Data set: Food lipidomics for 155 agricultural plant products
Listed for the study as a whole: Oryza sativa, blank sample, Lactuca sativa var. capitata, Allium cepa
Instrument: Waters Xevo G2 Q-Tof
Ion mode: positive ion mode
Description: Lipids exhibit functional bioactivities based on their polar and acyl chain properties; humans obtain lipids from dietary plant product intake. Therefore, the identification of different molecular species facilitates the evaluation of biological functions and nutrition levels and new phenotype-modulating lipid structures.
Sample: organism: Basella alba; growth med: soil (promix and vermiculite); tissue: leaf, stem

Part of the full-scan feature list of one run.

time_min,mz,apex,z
10.30,1010.914,6.4e2,-
10.30,1514.469,4.0e2,-
10.31,427.376,1.0e3,1
10.31,976.936,5.2e2,1
10.31,409.382,4.8e2,-
10.31,760.583,4.7e2,-
10.31,235.172,3.2e2,-
10.31,960.879,1.1e3,-
10.31,155.117,1.0e3,-
10.31,409.389,4.0e2,-
10.31,691.509,3.7e2,1
10.31,170.154,3.3e2,-
10.31,139.124,7.0e2,-
10.31,536.434,6.7e2,-
10.31,712.501,4.4e2,-
10.32,183.142,5.0e2,-
10.32,1011.913,4.9e2,-
10.32,693.451,4.9e2,-
10.32,1576.400,3.2e2,1
10.32,171.150,6.6e2,-
10.32,190.954,4.7e2,-
10.32,1001.931,3.7e2,-
10.33,962.907,7.4e2,-
10.33,536.441,5.9e2,-
10.33,207.159,5.5e2,-
10.33,158.157,3.1e2,-
10.33,170.130,1.4e3,-
10.33,1004.942,3.6e2,-
10.34,147.928,5.9e2,-
10.34,151.121,5.4e2,-
10.34,1010.896,5.1e2,1
10.34,976.885,4.4e2,-
10.35,1002.934,7.6e2,-
10.35,391.287,1.5e3,-
10.35,536.433,8.4e2,-
10.35,1049.916,5.9e2,-
10.35,128.107,9.6e2,-
10.35,190.962,7.8e2,-
10.35,155.120,5.3e2,-
10.35,988.927,3.4e2,1
